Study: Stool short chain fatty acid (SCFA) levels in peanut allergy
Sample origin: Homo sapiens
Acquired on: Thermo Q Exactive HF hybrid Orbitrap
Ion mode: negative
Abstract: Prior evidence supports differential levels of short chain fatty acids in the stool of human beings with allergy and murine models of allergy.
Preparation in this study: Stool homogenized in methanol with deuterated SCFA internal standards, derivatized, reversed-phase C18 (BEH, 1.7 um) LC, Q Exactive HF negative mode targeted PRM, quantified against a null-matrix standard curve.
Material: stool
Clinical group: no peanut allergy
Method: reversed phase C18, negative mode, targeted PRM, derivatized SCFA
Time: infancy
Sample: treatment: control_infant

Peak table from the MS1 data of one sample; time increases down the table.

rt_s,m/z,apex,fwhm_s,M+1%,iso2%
563,385.8792,8.1e3,12,-,-
563,179.9015,7.9e3,12,-,-
563,321.1564,6.6e3,3,-,-
563,229.9003,6.5e3,2,-,-
563,231.0867,5.9e3,5,-,-
563,342.8721,5.8e3,1,-,-
563,174.9139,1.5e4,6,-,-
563,297.0619,2.1e4,6,-,-
563,293.8844,1.5e4,13,-,-
563,153.8673,7.3e3,5,-,-
563,371.1163,6.8e3,2,-,-
563,187.8725,6.8e3,7,-,-
563,273.1338,6.1e3,6,-,-
563,382.8607,5.9e3,7,-,-
563,165.9294,5.8e3,8,-,-
564,352.8529,1.9e4,15,-,-
564,435.0429,8.2e3,2,-,-
564,234.1573,6.8e3,8,-,-
564,332.0762,1.6e4,3,-,-
564,162.8378,6.6e3,9,-,-
564,447.1073,6.6e3,4,-,-
564,265.8894,1.3e4,12,-,-
564,257.8185,1.3e4,13,-,-
564,297.9000,1.1e4,14,-,-
564,467.0537,1.0e4,2,-,-
564,477.0097,7.2e3,2,-,-
565,328.8938,6.8e3,12,-,-
565,451.1297,6.5e3,4,-,-
565,460.0853,9.3e3,12,-,-
565,285.1702,6.7e3,4,-,-
565,163.9401,5.9e3,2,-,-
565,202.9599,5.8e3,4,-,-
565,297.2462,1.3e4,4,-,-
565,170.9842,1.1e4,13,-,-
565,167.8355,9.3e3,10,-,-
565,174.9973,9.3e3,4,-,-
565,162.9112,6.8e3,4,-,-
565,253.1440,2.1e4,12,-,-
565,439.1400,1.9e4,6,-,-
565,261.8504,1.5e4,14,-,-
565,359.8704,1.2e4,14,-,-
565,261.8918,8.9e3,12,-,-
565,185.0808,8.7e3,10,-,-
565,325.9004,8.5e3,12,-,-
565,185.0420,6.9e3,9,-,-
565,212.9100,6.4e3,8,-,-
565,181.9365,6.2e3,5,-,-
565,309.8558,6.1e3,5,-,-
565,389.8909,6.0e3,3,-,-
565,215.9256,5.9e3,3,-,-
565,215.0665,5.7e3,3,-,-
566,317.8916,1.1e4,14,-,-
566,243.9554,6.7e3,6,-,-
566,405.1890,5.8e3,2,-,-
566,383.2070,1.9e4,4,-,-
566,297.0583,9.7e3,3,-,-
566,320.8703,7.4e3,4,-,-
566,159.9806,6.9e3,8,-,-
567,336.0751,1.3e4,3,-,-
567,463.0768,8.3e3,2,-,-
567,366.8740,6.9e3,9,-,-
567,340.2025,6.3e3,6,-,-
567,384.8838,5.7e3,5,-,-
567,337.2014,1.5e4,4,-,-
567,345.1701,1.0e4,3,-,-
567,241.8818,9.0e3,12,-,-
567,368.0857,2.2e4,2,-,-
567,490.0957,1.4e4,2,-,-
567,495.0875,1.2e4,3,-,-
567,386.8617,1.1e4,13,-,-
567,459.1264,1.0e4,4,-,-
567,373.1488,9.1e3,11,-,-
567,242.8739,9.0e3,9,-,-
567,305.9170,7.6e3,11,-,-
567,263.8888,7.0e3,8,-,-
567,301.9174,1.1e4,11,-,-
567,395.1501,9.0e3,4,-,-
567,268.8679,7.8e3,5,-,-
567,322.9036,7.2e3,11,-,-
567,396.9888,6.2e3,1,-,-
568,344.1612,1.2e4,12,-,-
568,410.1613,7.8e3,5,-,-
568,339.9079,7.2e3,2,-,-
568,367.1456,6.7e3,2,-,-
568,398.8858,6.7e3,4,-,-
568,493.1481,9.9e3,4,-,-
568,189.9200,7.6e3,6,-,-
568,425.0955,7.4e3,11,-,-
568,299.0951,6.3e3,5,-,-
568,221.9020,1.0e4,12,-,-
568,379.2331,8.4e3,11,-,-
569,405.0594,1.8e4,3,-,-
569,156.8942,1.4e4,15,-,-
569,227.1281,1.1e4,7,-,-
569,224.9205,1.0e4,13,-,-
569,328.1828,9.9e3,10,-,-
569,385.9383,9.3e3,5,-,-
569,178.8142,8.4e3,14,-,-
569,333.1345,7.0e3,2,-,-
569,291.8832,1.4e4,11,-,-
569,428.1134,1.4e4,9,-,-
569,362.9019,7.9e3,2,-,-
569,228.9594,6.8e3,12,-,-
570,437.0700,1.2e4,4,-,-
570,385.1685,1.1e4,3,-,-
570,402.8980,8.3e3,11,-,-
570,319.0484,2.2e4,5,-,-
570,200.9853,1.3e4,14,-,-
570,339.0184,2.1e4,3,-,-
570,248.9088,1.3e4,3,-,-
570,427.8576,1.2e4,13,-,-
570,180.9291,1.1e4,12,-,-
570,385.1393,1.0e4,4,-,-
570,303.1152,2.1e4,5,-,-
570,442.0032,2.1e4,4,-,-
570,277.0142,1.5e4,2,-,-
570,371.2010,1.1e4,4,-,-
570,411.1453,1.1e4,4,-,-
571,223.1272,2.2e4,3,-,-
571,375.0972,2.1e4,4,-,-
571,409.0349,2.0e4,4,-,-
571,257.1390,1.9e4,6,-,-
571,278.0929,1.7e4,4,-,-
571,339.0473,1.6e4,5,-,-
571,152.0452,1.4e4,3,-,-
571,463.8950,1.2e4,18,-,-
571,174.9141,1.7e4,6,-,-
571,227.0374,1.6e4,5,-,-
571,229.1436,1.4e4,5,-,-
571,313.1110,1.4e4,5,-,-
571,199.0966,1.3e4,4,-,-
571,369.0801,1.1e4,4,-,-
571,294.8847,1.0e4,15,-,-
572,321.0463,2.2e4,4,-,-
572,196.1160,1.3e4,4,-,-
572,196.9459,1.9e4,8,-,-
572,340.0081,1.9e4,3,-,-
572,277.1776,1.7e4,3,-,-
572,376.0129,1.7e4,4,-,-
572,491.0857,1.1e4,8,-,-
572,174.9959,1.7e4,10,-,-
572,241.0533,1.6e4,21,-,-
572,276.0897,1.2e4,2,-,-
573,288.9528,1.5e4,2,-,-
573,342.9469,1.1e4,3,-,-
573,299.0991,1.8e4,3,-,-
573,159.1013,1.4e4,1,-,-
573,279.0844,1.1e4,9,-,-
573,389.8909,8.1e3,6,-,-
573,173.1171,2.2e4,9,-,-
573,464.8777,1.1e4,2,-,-
574,310.1557,6.9e3,2,-,-
574,246.1633,1.3e4,8,-,-
574,373.1488,5.7e3,4,-,-
574,321.9033,1.0e4,15,-,-
574,196.9208,7.7e3,14,-,-
574,235.8614,7.3e3,3,-,-
574,254.9050,7.2e3,11,-,-
574,336.1751,1.5e4,4,-,-
574,325.0804,9.1e3,4,-,-
574,257.1751,9.0e3,5,-,-
574,173.0444,6.1e3,2,-,-
574,425.1245,6.0e3,1,-,-
575,174.9138,1.4e4,3,-,-
575,309.8790,1.1e4,50,-,-
575,179.9015,8.1e3,22,-,-
575,430.8598,7.4e3,12,-,-
575,218.9694,7.3e3,2,-,-
575,183.0263,5.7e3,5,-,-
575,266.1301,1.2e4,3,-,-
575,171.0263,1.1e4,28,-,-
575,469.2256,9.1e3,2,-,-
575,388.8905,9.0e3,73,-,-
575,181.9308,6.6e3,5,-,-
575,315.1435,6.5e3,3,-,-
575,164.0453,6.0e3,4,-,-
575,369.9049,5.7e3,2,-,-
576,309.1315,9.6e3,8,-,-
576,386.8617,7.1e3,22,-,-
576,187.8725,7.0e3,13,-,-
576,308.1557,6.9e3,11,-,-
576,259.9087,5.8e3,6,-,-
576,253.9545,9.1e3,11,-,-
576,315.8326,7.4e3,2,-,-
576,305.9170,7.3e3,5,-,-
576,325.9003,7.0e3,12,-,-
576,269.1389,8.6e3,7,-,-
576,218.9335,8.0e3,27,-,-
576,174.9149,7.7e3,1,-,-
576,316.9054,6.7e3,4,-,-
576,292.9863,6.2e3,4,-,-
576,314.9232,6.0e3,5,-,-
577,174.9958,1.4e4,4,-,-
577,323.1494,1.4e4,6,-,-
577,297.0638,1.0e4,1,-,-
577,363.1243,8.1e3,8,-,-
577,395.1668,7.8e3,4,-,-
577,209.0115,5.7e3,2,-,-
577,197.1537,1.7e4,7,-,-
577,224.9205,9.7e3,40,-,-
